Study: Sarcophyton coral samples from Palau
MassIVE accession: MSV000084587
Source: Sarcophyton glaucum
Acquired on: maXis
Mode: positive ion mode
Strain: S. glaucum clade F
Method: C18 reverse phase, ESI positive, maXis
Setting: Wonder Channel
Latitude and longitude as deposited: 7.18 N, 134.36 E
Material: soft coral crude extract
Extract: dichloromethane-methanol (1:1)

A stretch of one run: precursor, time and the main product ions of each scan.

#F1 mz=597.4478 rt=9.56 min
s, > 50 %:
595.4309,597.4474
m, 10–50 %:
341.1980,339.1819,343.2141,340.1851
w, ≤ 10 %:
342.2008,367.1790,594.4192

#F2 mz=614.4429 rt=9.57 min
s, > 50 %:
614.4420,611.4273,357.1937
m, 10–50 %:
612.4342,612.5200,355.1774,502.3080,359.2109,358.1989
w, ≤ 10 %:
249.1308,84.9918,297.1951,356.1806,339.1845,503.3145,595.4279,390.1839,299.1475

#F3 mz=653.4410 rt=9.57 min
s, > 50 %:
653.4421,399.2053,397.1904,339.1819
m, 10–50 %:
595.4304,337.1661,400.2090,596.4350,532.5059,593.4163,398.1916,651.4694,338.1690,650.5342,514.4949,340.1869,401.2212
w, ≤ 10 %:
594.4209

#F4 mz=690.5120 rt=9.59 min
s, > 50 %:
690.5115
m, 10–50 %:
438.2958,626.5129,374.2933,627.5155
w, ≤ 10 %:
439.2987,375.2976,687.4844,628.5214,440.2952,688.4871,376.3095,275.1831

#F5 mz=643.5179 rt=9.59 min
s, > 50 %:
518.4893,500.4792,262.2374,641.4340
m, 10–50 %:
519.4928,501.4807,280.2490,520.5034,355.1780,502.4930,263.2397,264.2529,640.4556
w, ≤ 10 %:
387.2065,356.1843,521.5075,309.2055,281.2513

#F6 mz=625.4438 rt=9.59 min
s, > 50 %:
622.0283
m, 10–50 %:
623.0309,369.1942,540.0035
w, ≤ 10 %:
370.1976,625.4442,477.9846,558.0153

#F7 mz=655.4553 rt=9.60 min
s, > 50 %:
655.4560,399.2064,653.4960
m, 10–50 %:
339.1820,653.4399,397.1897,595.4327,337.1672,400.2095
w, ≤ 10 %:
401.2206,340.1858,596.4371,532.5056,398.1947,593.4177,338.1689,514.4922,597.4464

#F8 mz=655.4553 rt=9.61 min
s, > 50 %:
653.4398,655.4549,397.1906,653.4958,399.2062
m, 10–50 %:
337.1664,339.1828,593.4167,398.1964,401.2219,595.4331,400.2087,340.1853,338.1706
w, ≤ 10 %:
341.1976,594.4211,532.5054,293.1749

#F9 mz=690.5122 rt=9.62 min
s, > 50 %:
690.5103
m, 10–50 %:
438.2952,626.5129,687.4822,374.2966,688.4792,627.5188
w, ≤ 10 %:
439.2975,375.2952,628.5258,433.2521,376.3102,431.2329,169.9694,440.2956,630.5405,381.1908,327.2176

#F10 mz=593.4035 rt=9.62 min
s, > 50 %:
339.1823
m, 10–50 %:
341.1987,367.1768,337.1670,340.1865
w, ≤ 10 %:
591.4086,489.3513,305.1247,368.1783,207.0435,338.1665,561.3760,323.1865,147.0903,490.3487

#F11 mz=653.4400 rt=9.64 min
s, > 50 %:
653.4394,397.1912
m, 10–50 %:
337.1671,593.4144,399.2048,398.1960,338.1705,339.1825,514.4932
w, ≤ 10 %:
595.4290,532.5051,650.5331,651.4620,597.4487,594.4183,651.5360,596.4324,353.1997

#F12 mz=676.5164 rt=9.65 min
s, > 50 %:
673.4838,674.5170
m, 10–50 %:
367.1777,674.4686,676.5068,548.5439,299.1874,271.1912,297.1720,390.1983,269.1750,161.1084,371.2077,175.0910,298.1789,369.1945,613.4398,334.2987

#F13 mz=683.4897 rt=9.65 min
s, > 50 %:
333.1945
m, 10–50 %:
301.1667,165.0655,334.1982,203.0858,163.0503,283.1552,273.1696,177.0681
w, ≤ 10 %:
681.5024,151.0484,124.0130,191.0852,302.1690,205.1031,680.5806,351.2805,680.4922

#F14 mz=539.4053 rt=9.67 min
s, > 50 %:
539.4047
m, 10–50 %:
283.1533
w, ≤ 10 %:
284.1564,282.2661,536.6079,285.1678,145.0745,107.0538,264.2527,225.1454,157.0755,133.0721,537.6126,159.0900,169.0767,265.1795,201.1416,147.0892

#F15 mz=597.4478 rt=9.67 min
s, > 50 %:
597.4476
m, 10–50 %:
595.4333,339.1831,341.1979,343.2130
w, ≤ 10 %:
340.1852,342.2003,277.1655,345.2301,553.4609,594.4387,344.2165,237.0556,594.5109,327.2181

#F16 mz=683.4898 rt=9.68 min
s, > 50 %:
333.1946
m, 10–50 %:
301.1673,165.0661,334.1992,124.0135,203.0852,283.1551,177.0679,273.1700
w, ≤ 10 %:
302.1720,681.4792,163.0511,151.0495,322.3000,191.0842,351.2802,255.1581,205.1020

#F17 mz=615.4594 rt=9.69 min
s, > 50 %:
615.4585,613.4455
m, 10–50 %:
612.4642,357.1943,359.2108,612.5181
w, ≤ 10 %:
361.2252,360.2165,358.1945,297.1901,356.1815

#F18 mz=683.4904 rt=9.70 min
s, > 50 %:
333.1949
m, 10–50 %:
301.1666,334.1990,165.0665,322.3001,163.0494,283.1538,273.1699,203.0859
w, ≤ 10 %:
177.0675,151.0483,683.4830,386.3002,108.0147,681.5005,191.0866,255.1586,302.1698

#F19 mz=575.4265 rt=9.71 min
s, > 50 %:
575.4254,573.4107
m, 10–50 %:
277.1656,323.1868,317.1981,325.2030
w, ≤ 10 %:
295.1757,317.1593,572.4321,159.0905,173.1081,278.1686,161.1102,157.0766,189.1057,299.1490,119.0536,105.0358

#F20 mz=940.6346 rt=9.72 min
s, > 50 %:
940.6352,544.3618
m, 10–50 %:
545.3637,562.3726
w, ≤ 10 %:
104.0743,314.0875,563.3754,546.3704,132.0733

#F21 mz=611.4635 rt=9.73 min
s, > 50 %:
611.4619
m, 10–50 %:
355.2139,609.4427,359.2085,608.4935,357.1946
w, ≤ 10 %:
609.4946,353.1984,608.4335,352.1832,355.1788,325.2007,581.4499,582.4534,608.6705,356.2157,173.1093,357.2288

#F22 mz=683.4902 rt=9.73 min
s, > 50 %:
333.1943
m, 10–50 %:
165.0669,625.4450,301.1667,683.4882,334.1985,681.5033,203.0863,151.0484,163.0508,273.1701,177.0666
w, ≤ 10 %:
283.1551,680.5763,322.3013,680.5006,681.5831,191.0843

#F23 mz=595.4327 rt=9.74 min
s, > 50 %:
339.1819,595.4318,341.1974
m, 10–50 %:
593.4100,340.1853,343.2138,337.1648,342.2021
w, ≤ 10 %:
338.1694,593.5056,237.0923,237.0547

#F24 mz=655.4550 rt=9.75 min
s, > 50 %:
655.4557,399.2067
m, 10–50 %:
339.1829,400.2102,595.4329
w, ≤ 10 %:
340.1859,653.4579,401.2177,596.4372,532.5018,397.1879,597.4407,295.1903,341.1943

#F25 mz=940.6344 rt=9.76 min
s, > 50 %:
940.6365,544.3615
m, 10–50 %:
545.3651,562.3721,314.0869,563.3751
w, ≤ 10 %:
104.0741,546.3657,132.0735,518.4908,665.2154

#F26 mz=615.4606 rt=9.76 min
s, > 50 %:
615.4597
m, 10–50 %:
613.4460
w, ≤ 10 %:
359.2111,612.5208,612.4598,613.5164,357.1942,361.2240,357.2336,360.2182,557.4483,159.0915,297.1883,555.4376,251.1468,177.0664,171.0962,358.2033

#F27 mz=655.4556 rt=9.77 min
s, > 50 %:
655.4553,399.2062
m, 10–50 %:
339.1823,400.2114,340.1858,653.4752,595.4330
w, ≤ 10 %:
401.2189,597.4149,596.4399,341.1642,532.5085,341.1930,514.4979,397.2257,397.1928

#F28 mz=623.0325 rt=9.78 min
s, > 50 %:
623.0314,540.0034
m, 10–50 %:
477.9852,558.0143,371.2100,475.9886,393.9636,367.1789,455.9817,415.9660,413.9694,331.9432
w, ≤ 10 %:
541.0073,381.1962,351.9507,369.1949,621.4467,289.9288

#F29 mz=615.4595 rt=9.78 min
s, > 50 %:
615.4598
m, 10–50 %:
613.4470
w, ≤ 10 %:
612.5186,359.2118,357.1939,612.4467,361.2241,555.4379,133.0726,613.3658,84.9931,360.2199,356.2182,297.1892,211.1285,557.4514,299.1875,185.1081

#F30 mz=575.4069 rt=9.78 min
s, > 50 %:
323.1869,573.4443,575.4106
m, 10–50 %:
572.4376,317.1981,325.1984,324.1872,317.1610,280.2472,319.2124
w, ≤ 10 %:
159.0911,260.2213,107.0550,277.1659,133.0733,161.1086,532.3996,187.1235
